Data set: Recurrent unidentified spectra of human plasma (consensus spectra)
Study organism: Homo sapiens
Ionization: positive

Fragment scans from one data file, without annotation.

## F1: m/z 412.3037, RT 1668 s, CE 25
412.3034 [100.0%] 403.2985 [46.1%] 403.7998 [20.1%] 184.0734 [16.1%] 371.2645 [14.1%] 319.1944 [8.0%] 344.1979 [6.7%] 86.0966 [6.6%]
262.2532 [6.2%] 337.2054 [6.0%] 343.1947 [6.0%] 371.7668 [5.4%] 404.3013 [5.3%] 240.0308 [4.9%] 362.2595 [3.0%] 198.9681 [2.2%]
258.0417 [2.1%] 345.1719 [1.9%] 397.2981 [1.9%] 313.2048 [1.6%] 383.2527 [1.6%] 345.2052 [1.5%]

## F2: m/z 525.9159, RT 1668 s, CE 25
357.2489 [100.0%] 357.7506 [40.0%] 377.7622 [34.1%] 525.9163 [33.2%] 378.2638 [15.8%] 444.2188 [15.7%] 227.2006 [10.3%] 327.2015 [9.8%]
479.2684 [6.1%] 358.2522 [5.9%] 398.2753 [5.2%] 133.0860 [4.9%] 348.2436 [4.4%] 366.2546 [3.5%] 89.0599 [2.7%] 485.2457 [2.4%]
348.7454 [2.2%] 398.7771 [2.0%]

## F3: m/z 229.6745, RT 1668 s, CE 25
209.1614 [100.0%] 166.0004 [74.2%] 198.1550 [72.1%] 147.9898 [63.9%] 121.9729 [57.9%] 88.9527 [45.3%] 189.1498 [43.8%] 218.1666 [43.7%]
207.1604 [38.9%] 165.9626 [28.7%] 163.0279 [27.9%] 119.9753 [27.6%] 207.0542 [23.4%] 206.9291 [18.8%] 189.0164 [14.2%] 224.9395 [14.1%]
120.9752 [14.0%] 163.9651 [12.5%] 164.9652 [12.1%] 147.9520 [11.9%] 60.0446 [11.5%] 188.0537 [11.3%]

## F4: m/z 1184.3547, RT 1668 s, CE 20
86.0971 [100.0%] 198.0896 [62.8%] 504.3452 [57.7%] 104.1077 [50.8%] 478.3293 [50.5%] 184.0739 [42.2%] 805.0676 [29.2%] 804.5679 [25.2%]
506.3602 [20.5%] 779.5595 [19.8%] 780.0610 [15.7%] 526.3304 [15.6%] 505.3483 [14.5%] 577.5216 [12.0%] 479.3337 [9.7%] 780.5614 [9.7%]
491.3039 [6.5%] 527.3352 [6.0%] 71.0735 [5.2%] 87.1004 [4.5%] 805.5906 [4.3%] 578.5260 [4.2%]

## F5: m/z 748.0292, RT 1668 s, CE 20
748.0291 [100.0%] 184.0708 [30.8%] 607.9088 [14.3%] 502.3280 [14.2%] 608.4108 [9.6%] 133.0831 [6.3%] 599.5021 [4.7%] 448.7803 [4.3%]
185.0742 [4.3%] 89.0567 [4.1%] 718.4923 [3.9%] 718.9935 [3.7%] 177.1096 [3.6%] 86.0935 [3.4%] 503.3313 [3.3%] 608.9120 [2.7%]
146.9792 [2.3%] 492.4762 [2.2%] 623.4914 [2.1%] 600.5051 [2.1%] 625.5153 [2.0%] 449.2815 [1.6%]

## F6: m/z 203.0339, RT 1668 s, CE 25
84.9598 [100.0%] 162.0074 [49.4%] 143.9969 [28.1%] 102.9704 [27.5%] 133.9747 [21.4%] 198.9679 [19.3%] 120.9809 [15.4%] 134.0125 [13.1%]
185.0234 [10.5%] 151.9852 [9.0%] 156.9574 [8.1%] 172.9523 [7.6%] 116.0020 [7.4%] 136.9884 [7.1%] 125.9863 [6.8%] 180.0180 [6.8%]
118.9777 [6.3%] 161.9873 [4.4%] 180.9313 [4.2%] 180.9573 [4.2%] 97.9915 [4.1%] 56.9650 [4.0%]

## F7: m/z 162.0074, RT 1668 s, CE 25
97.0285 [100.0%] 139.0517 [37.9%] 88.0233 [35.6%] 126.0438 [23.3%] 134.0126 [21.0%] 120.0557 [13.6%] 56.9650 [13.5%] 60.0446 [11.7%]
118.0520 [11.5%] 116.0021 [9.9%] 106.0338 [8.9%] 121.0635 [7.9%] 127.0184 [7.8%] 84.9599 [7.3%] 97.9916 [7.1%] 117.0386 [6.6%]
105.0701 [6.4%] 104.0308 [6.3%] 120.0446 [6.3%] 157.0287 [5.7%] 119.0857 [5.6%] 113.0359 [5.4%]

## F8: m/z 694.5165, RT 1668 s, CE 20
694.5168 [100.0%] 664.9796 [12.6%] 665.4813 [8.9%] 492.4762 [3.2%] 448.7806 [2.4%] 665.9828 [2.1%] 86.0937 [1.9%] 133.0833 [1.1%]
449.2823 [0.9%] 676.4715 [0.9%] 493.4798 [0.8%] 89.0570 [0.8%] 654.4170 [0.7%] 184.0711 [0.7%] 677.4732 [0.7%] 104.1042 [0.6%]
177.1098 [0.6%]

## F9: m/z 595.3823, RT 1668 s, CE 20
595.3822 [100.0%] 184.0733 [22.6%] 104.1071 [6.6%] 316.2008 [3.4%] 236.2371 [1.5%] 415.2225 [0.7%] 185.0765 [0.6%] 375.4011 [0.6%]
521.0645 [0.5%] 293.3442 [0.5%]

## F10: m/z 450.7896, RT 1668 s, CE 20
450.7895 [100.0%] 441.7841 [7.5%] 264.2686 [3.8%] 369.7629 [3.5%] 442.2856 [3.2%] 420.7792 [1.7%] 321.2097 [1.6%] 422.2570 [1.5%]
409.2625 [1.5%] 370.2651 [1.3%] 339.2206 [1.3%] 369.2090 [1.1%] 303.0381 [1.1%] 399.7691 [1.0%] 184.0731 [0.9%] 429.3234 [0.8%]
360.7576 [0.8%] 396.2422 [0.8%] 353.2319 [0.8%] 363.0602 [0.7%] 301.0226 [0.7%] 421.2803 [0.6%]

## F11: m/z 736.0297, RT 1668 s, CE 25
502.3286 [100.0%] 736.0294 [94.1%] 478.3286 [85.2%] 86.0955 [71.4%] 575.5030 [57.7%] 607.9095 [43.2%] 184.0724 [39.3%] 492.4769 [35.1%]
448.7812 [33.5%] 608.4111 [26.6%] 503.3313 [22.1%] 576.5065 [18.8%] 133.0850 [18.1%] 479.3321 [17.8%] 474.4664 [16.1%] 595.9095 [13.7%]
449.2830 [13.6%] 89.0588 [13.2%] 104.1061 [10.4%] 493.4804 [10.3%] 654.4165 [9.6%] 177.1112 [8.1%]

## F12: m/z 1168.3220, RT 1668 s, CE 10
1168.3221 [100.0%] 758.5667 [2.1%] 759.5719 [1.4%] 789.5414 [1.1%] 502.3275 [0.9%] 178.2261 [0.6%]

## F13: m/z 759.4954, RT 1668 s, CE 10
759.4953 [100.0%] 184.0716 [8.1%] 104.1049 [1.1%]

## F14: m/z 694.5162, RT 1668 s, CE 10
694.5166 [100.0%] 693.4961 [2.7%]

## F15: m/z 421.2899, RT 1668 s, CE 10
421.2901 [100.0%] 412.2850 [11.1%] 184.0733 [8.2%] 412.7863 [5.6%] 400.2715 [4.3%] 413.2835 [4.2%] 399.7690 [3.9%] 400.7729 [1.2%]
321.2109 [0.7%] 339.2201 [0.7%] 251.1227 [0.7%] 365.1973 [0.6%]

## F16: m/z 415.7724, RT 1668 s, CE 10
415.7724 [100.0%] 367.1944 [4.8%] 394.7488 [1.2%] 398.2987 [1.0%] 395.7562 [1.0%] 368.1973 [0.8%] 369.2111 [0.8%] 327.2178 [0.7%]
343.1941 [0.6%]

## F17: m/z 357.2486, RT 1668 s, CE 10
357.2483 [100.0%] 316.2335 [34.3%] 335.1890 [19.5%] 316.7353 [12.8%] 317.1782 [11.7%] 336.7477 [10.6%] 316.2149 [9.1%] 336.7281 [5.5%]
317.2398 [5.4%] 337.2489 [4.2%] 288.9213 [4.0%] 292.9255 [3.1%] 336.1726 [3.1%] 325.2206 [3.0%] 316.7165 [2.6%] 337.7545 [2.4%]
337.2298 [2.2%] 315.7269 [2.1%] 293.9225 [2.0%] 333.9148 [1.8%] 353.1979 [1.8%] 325.7227 [1.7%]

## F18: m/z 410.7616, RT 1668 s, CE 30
319.1942 [100.0%] 337.2048 [75.4%] 86.0958 [32.7%] 360.2208 [18.8%] 320.1976 [15.5%] 321.2274 [11.8%] 338.2082 [11.5%] 343.1942 [7.8%]
163.0149 [5.8%] 345.2099 [5.2%] 184.0728 [4.3%] 124.9992 [3.6%] 303.2165 [3.6%] 361.2245 [2.7%] 181.0255 [2.3%] 198.9674 [2.2%]

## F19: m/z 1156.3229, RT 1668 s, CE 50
86.0916 [100.0%] 163.0110 [25.6%] 124.9952 [24.5%] 71.0681 [20.4%] 104.1023 [19.0%] 184.0690 [15.6%] 81.0651 [14.8%] 95.0808 [13.6%]
67.0494 [12.2%] 198.9636 [10.3%] 319.1907 [9.1%] 502.3262 [8.6%] 72.0759 [7.7%] 478.3261 [7.0%] 56.0446 [6.6%] 109.0965 [5.9%]
71.0807 [5.7%] 57.0650 [5.5%] 181.0217 [5.4%] 337.2013 [5.0%] 98.9794 [4.8%] 198.0847 [4.6%]

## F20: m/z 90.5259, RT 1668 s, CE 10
72.0809 [100.0%] 88.0232 [33.6%] 88.0043 [26.2%] 56.9648 [12.8%] 60.0444 [11.5%] 79.0179 [11.1%] 87.0040 [4.0%] 77.0128 [3.6%]
73.0842 [3.1%] 74.9754 [2.3%]

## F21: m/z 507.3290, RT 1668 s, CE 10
507.3287 [100.0%] 506.3600 [14.7%] 507.3640 [3.3%] 506.4927 [0.8%]

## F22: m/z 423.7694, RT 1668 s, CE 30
343.1942 [100.0%] 86.0959 [20.2%] 344.1975 [17.3%] 184.0729 [6.7%] 341.1785 [5.8%] 345.2108 [4.8%] 361.2047 [4.0%] 369.2100 [3.7%]
163.0150 [3.6%] 384.2208 [3.5%] 321.2097 [3.4%] 339.2206 [3.1%] 124.9994 [2.7%] 371.2254 [2.6%] 181.0257 [2.1%] 89.0591 [2.0%]

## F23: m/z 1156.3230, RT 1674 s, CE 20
777.5414 [100.0%] 778.0430 [81.6%] 502.3275 [44.8%] 478.3275 [29.8%] 1156.3234 [28.1%] 778.5446 [27.2%] 649.4213 [15.8%] 649.9230 [9.4%]
575.5019 [9.2%] 503.3309 [9.1%] 86.0968 [7.9%] 198.0880 [6.6%] 772.5838 [6.0%] 479.3308 [5.9%] 86.0914 [5.4%] 490.2931 [5.1%]
637.4213 [4.2%] 184.0723 [3.6%] 1028.2026 [3.5%] 1028.7046 [3.3%] 779.0462 [3.1%] 104.1073 [3.1%]

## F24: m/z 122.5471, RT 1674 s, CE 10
61.0074 [100.0%] 70.0127 [53.9%] 82.0222 [7.2%] 102.0342 [3.5%] 56.9649 [3.0%] 79.0179 [2.6%]

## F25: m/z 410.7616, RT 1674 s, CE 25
319.1941 [100.0%] 337.2048 [89.6%] 360.2208 [22.6%] 320.1975 [15.3%] 338.2081 [14.5%] 86.0957 [12.6%] 321.2271 [10.7%] 343.1942 [7.8%]
361.2246 [3.9%] 303.2165 [3.0%] 345.2099 [2.8%] 271.1428 [2.3%]

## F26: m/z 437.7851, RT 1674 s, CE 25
369.2100 [100.0%] 370.2134 [21.2%] 86.0965 [7.2%] 343.1942 [7.0%] 184.0733 [3.2%] 341.2364 [2.9%] 387.2204 [2.3%]

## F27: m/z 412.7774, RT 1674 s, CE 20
319.1943 [100.0%] 337.2049 [97.6%] 360.2210 [20.1%] 338.2084 [17.4%] 320.1978 [17.4%] 339.2211 [12.0%] 341.2361 [7.3%] 321.2107 [6.5%]
86.0965 [5.1%] 361.2244 [4.0%] 347.2257 [3.0%] 412.7772 [2.8%] 372.2718 [2.3%]

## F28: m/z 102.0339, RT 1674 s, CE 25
56.9649 [100.0%] 60.0445 [72.9%] 79.0180 [44.0%] 88.0233 [13.2%] 102.0340 [8.8%] 70.0127 [7.6%]

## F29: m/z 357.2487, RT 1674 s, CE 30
317.1786 [100.0%] 335.1891 [41.4%] 184.0729 [39.8%] 72.0803 [18.8%] 264.2682 [12.2%] 236.2369 [9.2%] 348.2435 [9.0%] 86.0959 [8.5%]
311.2943 [8.5%] 198.9675 [5.7%] 91.0568 [4.9%] 258.0413 [4.0%] 90.0907 [3.8%] 95.0849 [3.4%] 216.9784 [3.3%] 287.0066 [3.2%]
104.1065 [3.0%] 57.0693 [2.9%] 262.2528 [2.9%] 93.0694 [2.6%] 81.0694 [2.4%] 240.0308 [2.4%]

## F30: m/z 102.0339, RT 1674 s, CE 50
56.9649 [100.0%] 60.0445 [30.5%] 88.0232 [10.4%] 79.0180 [8.7%] 59.9304 [4.2%] 58.0653 [2.3%]

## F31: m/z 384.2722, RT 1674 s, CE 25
384.2723 [100.0%] 343.1943 [70.5%] 375.2670 [61.7%] 184.0733 [32.6%] 375.7687 [25.1%] 262.2529 [17.2%] 344.1977 [10.8%] 264.2686 [6.3%]
361.2051 [5.4%] 240.0308 [5.2%] 376.2706 [5.0%] 86.0965 [4.9%] 198.9680 [3.5%] 258.0413 [2.5%] 263.2564 [2.4%] 369.2671 [2.2%]
354.7355 [2.1%] 180.9574 [2.0%] 319.1943 [1.7%] 95.0856 [1.5%]

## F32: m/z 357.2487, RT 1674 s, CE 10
357.2489 [100.0%] 317.1787 [17.2%] 335.1892 [11.3%] 316.2342 [8.7%] 184.0733 [6.6%] 317.2413 [5.5%] 316.2151 [3.6%] 353.1275 [3.2%]
316.7359 [3.1%] 274.9153 [3.0%] 335.1165 [2.9%] 264.2685 [1.9%] 275.9126 [1.7%] 333.9154 [1.7%] 336.1732 [1.5%] 292.9260 [1.4%]
316.7170 [1.4%] 265.2522 [1.2%] 325.2212 [1.0%] 235.0641 [1.0%] 274.8733 [0.9%] 317.2220 [0.8%]

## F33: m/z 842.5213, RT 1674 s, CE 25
478.3280 [100.0%] 502.3280 [91.2%] 586.2807 [74.4%] 575.5024 [57.3%] 796.5158 [56.3%] 184.0716 [53.7%] 842.5207 [50.4%] 86.0945 [44.3%]
562.2807 [21.2%] 286.0348 [21.1%] 268.0242 [20.7%] 737.4420 [11.3%] 479.3315 [9.5%] 503.3314 [9.2%] 797.5190 [9.1%] 576.5058 [8.6%]
587.2841 [7.8%] 104.1051 [7.3%] 72.0788 [6.7%] 527.2072 [6.5%] 309.0509 [6.2%] 227.1988 [4.0%]

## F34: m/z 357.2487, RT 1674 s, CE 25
317.1785 [100.0%] 335.1890 [48.7%] 184.0729 [39.8%] 348.2430 [15.3%] 72.0803 [12.2%] 264.2682 [11.4%] 357.2480 [8.1%] 236.2370 [7.2%]
311.2940 [5.0%] 348.7450 [4.5%] 86.0960 [3.9%] 287.0067 [3.7%] 310.8997 [3.4%] 185.0760 [2.6%] 91.0568 [2.6%] 57.0692 [2.5%]
262.2526 [2.2%]

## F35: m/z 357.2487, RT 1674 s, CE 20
357.2486 [100.0%] 348.2434 [83.1%] 348.7451 [32.6%] 184.0733 [18.9%] 317.1785 [7.1%] 264.2685 [5.8%] 236.2372 [5.1%] 349.2464 [5.0%]
86.0963 [4.1%] 239.1416 [3.1%] 258.0414 [2.8%] 262.2529 [2.8%] 335.1893 [2.5%] 240.0308 [2.3%] 317.2417 [2.3%] 198.9678 [2.3%]
72.0806 [2.0%] 104.1069 [2.0%] 93.0697 [1.7%]

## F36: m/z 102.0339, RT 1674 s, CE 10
102.0340 [100.0%] 79.0180 [55.7%] 60.0446 [15.8%] 88.0233 [11.3%] 70.0127 [7.8%] 56.9650 [6.4%] 91.0276 [5.7%] 61.0074 [1.5%]
86.0259 [1.4%]

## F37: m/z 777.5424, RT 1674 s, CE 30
502.3282 [100.0%] 478.3282 [82.2%] 86.0946 [46.9%] 575.5027 [27.0%] 503.3316 [23.0%] 184.0718 [21.4%] 479.3316 [17.6%] 576.5061 [9.0%]
362.1736 [8.2%] 443.2547 [7.6%] 664.2679 [6.4%] 521.3020 [6.4%] 95.0837 [5.9%] 146.9799 [5.8%] 478.2608 [5.8%] 419.2546 [5.5%]
502.2597 [5.5%] 104.1052 [5.4%] 81.0681 [5.2%] 509.3016 [4.8%] 72.0790 [4.5%] 737.4422 [4.5%]

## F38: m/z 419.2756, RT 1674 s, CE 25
319.1942 [100.0%] 337.2049 [55.3%] 419.2791 [32.7%] 360.2209 [20.1%] 320.1976 [16.2%] 338.2082 [9.0%] 313.2048 [7.5%] 163.0148 [4.6%]
361.2244 [3.6%] 398.7617 [3.6%] 86.0956 [3.4%] 399.2248 [2.3%] 124.9991 [2.2%]

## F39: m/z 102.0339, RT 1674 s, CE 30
56.9649 [100.0%] 88.0232 [26.0%] 79.0180 [18.0%] 60.0445 [9.7%] 102.0339 [6.9%]

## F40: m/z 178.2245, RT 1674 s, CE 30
137.0821 [100.0%] 95.0603 [62.5%] 127.9797 [29.7%] 145.9904 [27.1%] 132.9587 [24.6%] 68.0494 [18.6%] 172.9522 [16.1%] 155.9747 [13.9%]
119.0854 [10.5%] 120.0555 [9.6%] 109.9691 [9.6%] 110.0711 [8.9%] 96.0555 [8.7%] 97.0394 [7.1%] 114.9479 [6.2%] 96.9374 [6.1%]
55.9452 [5.9%] 136.0749 [5.8%] 114.9713 [5.6%] 56.9648 [5.3%] 105.0696 [4.8%] 69.0446 [4.5%]

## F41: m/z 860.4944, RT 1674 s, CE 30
86.0966 [100.0%] 502.3292 [84.5%] 285.9986 [74.5%] 242.0088 [70.5%] 184.0734 [65.4%] 478.3291 [61.1%] 260.0193 [60.0%] 270.0151 [14.2%]
104.1072 [13.4%] 283.0348 [13.2%] 496.2331 [12.4%] 443.2556 [11.6%] 282.0026 [10.8%] 304.0091 [10.7%] 503.3325 [10.0%] 419.2556 [9.7%]
314.0300 [8.5%] 163.0156 [8.4%] 258.0037 [8.2%] 552.2593 [7.9%] 124.9999 [7.1%] 479.3323 [6.9%]

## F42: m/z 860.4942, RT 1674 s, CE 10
860.4913 [100.0%] 285.9985 [6.9%] 184.0735 [5.2%] 478.3289 [5.1%] 502.3290 [4.9%] 814.4881 [1.7%] 558.2485 [1.5%] 304.0089 [1.2%]
816.5034 [1.0%] 104.1070 [0.7%] 327.0248 [0.6%] 552.2598 [0.6%]

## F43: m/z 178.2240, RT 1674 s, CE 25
155.9747 [100.0%] 137.0822 [98.2%] 145.9904 [97.0%] 127.9799 [91.6%] 114.9717 [52.5%] 132.9588 [45.4%] 95.0604 [30.2%] 109.9693 [29.9%]
112.9669 [29.0%] 150.9957 [26.7%] 169.0064 [19.5%] 155.9334 [18.5%] 119.0855 [16.6%] 172.9525 [15.3%] 55.9455 [15.0%] 155.0002 [14.8%]
130.9774 [14.1%] 55.9345 [12.4%] 114.9482 [11.9%] 56.9649 [11.9%] 54.9375 [10.0%] 96.9376 [9.9%]

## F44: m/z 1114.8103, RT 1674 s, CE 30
502.3269 [100.0%] 478.3269 [81.0%] 86.0920 [71.2%] 575.5015 [39.9%] 104.1026 [38.1%] 198.0850 [29.4%] 184.0693 [26.7%] 736.0286 [26.3%]
736.5301 [22.9%] 503.3300 [22.1%] 492.4753 [18.9%] 607.9080 [18.3%] 448.7797 [16.8%] 479.3304 [16.2%] 474.4646 [13.9%] 576.5050 [12.7%]
608.4100 [10.8%] 72.0763 [9.7%] 654.4153 [8.3%] 664.2669 [8.1%] 362.1721 [8.1%] 837.4818 [7.6%]

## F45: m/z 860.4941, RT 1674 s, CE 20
285.9986 [100.0%] 502.3292 [71.6%] 184.0735 [63.5%] 478.3292 [54.3%] 558.2490 [23.5%] 304.0091 [16.5%] 552.2595 [14.9%] 86.0967 [13.6%]
816.5042 [9.2%] 242.0088 [8.3%] 503.3325 [8.1%] 534.2489 [7.9%] 327.0252 [7.3%] 260.0194 [7.2%] 633.4386 [5.6%] 860.4877 [5.6%]
479.3323 [5.3%] 104.1073 [4.9%] 575.5029 [4.6%] 718.3944 [4.1%] 185.0770 [3.3%] 814.4888 [3.0%]

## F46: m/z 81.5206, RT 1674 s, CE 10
56.9649 [100.0%] 54.0339 [27.7%] 79.0179 [25.2%] 70.0125 [6.4%]

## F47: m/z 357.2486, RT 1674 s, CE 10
357.2488 [100.0%] 348.2436 [4.0%] 348.7449 [1.5%] 184.0732 [1.0%] 317.2414 [0.6%] 265.2528 [0.5%]

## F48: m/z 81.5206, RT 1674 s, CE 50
56.9649 [100.0%] 54.0339 [9.9%] 67.0417 [6.0%] 79.0178 [4.8%] 53.0386 [4.2%]

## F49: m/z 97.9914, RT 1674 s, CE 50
56.9648 [100.0%] 72.9371 [3.8%] 55.9343 [3.7%] 55.9452 [3.0%] 56.9421 [3.0%] 56.0494 [2.9%] 97.9914 [2.1%]

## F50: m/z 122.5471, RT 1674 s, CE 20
61.0074 [100.0%] 56.9650 [12.1%] 70.0128 [5.3%]

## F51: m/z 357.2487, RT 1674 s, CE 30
348.2433 [100.0%] 198.9678 [50.9%] 184.0732 [46.1%] 236.2372 [45.3%] 348.7451 [38.3%] 240.0307 [34.8%] 86.0963 [29.6%] 264.2682 [25.4%]
180.9572 [23.4%] 72.0807 [18.5%] 104.1069 [17.4%] 239.1417 [12.6%] 93.0696 [12.4%] 357.2483 [11.4%] 258.0411 [10.0%] 311.2945 [9.4%]
317.1787 [8.2%] 81.0695 [7.9%] 216.9782 [7.4%] 237.2403 [7.3%] 67.0538 [6.7%] 95.0853 [6.7%]

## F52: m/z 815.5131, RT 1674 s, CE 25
815.5127 [100.0%] 184.0734 [8.0%] 236.2374 [0.8%] 264.2682 [0.7%]

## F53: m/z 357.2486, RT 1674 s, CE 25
348.2434 [100.0%] 348.7451 [40.4%] 357.2487 [29.1%] 184.0733 [20.7%] 236.2373 [17.0%] 240.0307 [14.2%] 198.9678 [14.1%] 264.2686 [9.7%]
86.0964 [9.2%] 349.2464 [8.5%] 239.1414 [7.8%] 180.9572 [6.6%] 104.1068 [5.8%] 72.0806 [5.4%] 93.0697 [5.2%] 258.0412 [4.5%]
317.1788 [3.3%] 252.1494 [3.2%] 95.0852 [2.9%] 311.2941 [2.9%] 81.0695 [2.8%] 79.0539 [2.7%]

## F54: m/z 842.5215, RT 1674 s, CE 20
842.5200 [100.0%] 478.3280 [36.8%] 184.0715 [29.9%] 586.2807 [25.5%] 796.5157 [22.2%] 502.3280 [21.7%] 575.5023 [13.4%] 86.0945 [9.0%]
562.2806 [6.1%] 286.0347 [5.7%] 268.0241 [4.7%] 479.3313 [3.2%] 797.5192 [3.1%] 227.1985 [2.5%] 587.2840 [2.2%] 503.3313 [2.2%]
185.0750 [1.8%] 576.5053 [1.8%] 309.0505 [1.7%] 737.4418 [1.6%] 72.0788 [1.6%] 104.1048 [1.3%]

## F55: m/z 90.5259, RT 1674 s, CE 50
56.9649 [100.0%] 57.9349 [91.5%] 72.0808 [56.4%] 70.0652 [20.1%] 65.0387 [16.0%] 56.0496 [10.2%] 57.0574 [8.9%] 74.9376 [6.5%]
73.0842 [2.5%]

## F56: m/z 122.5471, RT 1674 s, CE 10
61.0073 [100.0%] 56.9648 [17.4%] 61.5089 [4.2%]

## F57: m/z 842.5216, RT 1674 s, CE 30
502.3277 [100.0%] 478.3277 [81.8%] 86.0937 [78.7%] 586.2805 [49.5%] 575.5023 [44.7%] 796.5158 [32.9%] 184.0709 [26.2%] 268.0236 [22.2%]
737.4422 [21.9%] 286.0343 [21.3%] 527.2068 [19.1%] 562.2805 [16.4%] 104.1043 [12.3%] 443.2541 [11.5%] 95.0828 [10.4%] 503.3310 [10.4%]
81.0671 [9.0%] 72.0780 [8.8%] 419.2540 [8.3%] 479.3311 [8.0%] 576.5059 [7.0%] 308.0550 [6.9%]

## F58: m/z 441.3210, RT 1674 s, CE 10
441.3206 [100.0%] 315.1794 [66.0%] 420.3186 [35.5%] 420.8205 [18.3%] 316.1829 [6.8%] 133.0844 [6.3%] 421.3234 [4.5%] 419.8119 [3.4%]
399.7263 [3.1%] 291.2310 [2.6%] 399.7692 [2.4%] 177.1108 [2.4%] 412.7769 [2.2%] 335.2572 [1.9%] 89.0581 [1.8%] 209.1161 [1.8%]
165.0896 [1.7%] 399.2247 [1.5%] 400.2704 [1.4%] 227.1268 [1.3%]

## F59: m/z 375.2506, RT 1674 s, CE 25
348.8740 [100.0%] 348.8461 [99.4%] 335.1785 [85.9%] 335.1543 [56.3%] 335.2004 [47.5%] 249.1179 [35.9%] 249.1014 [34.2%] 90.9782 [28.6%]
80.9491 [26.6%] 353.1871 [23.7%] 334.1838 [22.9%] 353.2126 [22.5%]

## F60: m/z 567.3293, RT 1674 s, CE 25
567.3302 [100.0%] 104.1070 [3.4%] 311.2951 [1.4%] 89.0596 [1.2%] 133.0857 [1.1%] 119.0854 [0.9%] 145.1012 [0.8%] 184.0734 [0.7%]
135.1165 [0.6%] 159.1167 [0.6%] 209.1321 [0.5%] 157.1010 [0.5%]

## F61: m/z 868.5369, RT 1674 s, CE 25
502.3290 [100.0%] 504.3444 [92.5%] 86.0963 [75.2%] 586.2813 [62.6%] 601.5187 [45.3%] 822.5310 [37.8%] 104.1069 [35.9%] 268.0255 [30.9%]
868.5369 [28.1%] 286.0360 [25.9%] 588.2967 [21.5%] 184.0731 [20.5%] 89.0596 [16.7%] 503.3323 [15.6%] 133.0857 [12.6%] 505.3484 [10.5%]
72.0807 [10.3%] 763.4577 [9.3%] 587.2847 [8.9%] 602.5220 [8.0%] 87.0439 [7.7%] 527.2079 [7.4%]

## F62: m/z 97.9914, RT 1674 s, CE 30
56.9647 [100.0%] 56.9422 [6.5%] 70.0651 [5.0%] 56.0494 [5.0%] 72.9371 [4.9%] 55.9452 [4.6%] 97.9914 [3.4%] 57.0446 [2.2%]

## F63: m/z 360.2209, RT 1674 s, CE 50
56.9641 [100.0%] 319.1944 [76.0%] 337.2050 [42.9%] 360.2211 [13.9%] 146.9960 [11.4%] 320.1979 [7.9%] 133.9881 [7.3%] 115.9776 [5.9%]
92.9854 [5.7%] 239.0953 [5.7%] 128.9854 [5.4%] 204.0666 [4.8%] 338.2084 [4.6%] 97.9670 [4.3%] 190.0510 [4.2%] 74.9748 [3.6%]
161.0117 [3.4%] 155.0375 [3.3%] 169.0532 [3.2%] 171.0324 [2.9%] 189.0431 [2.9%] 121.0643 [2.7%]
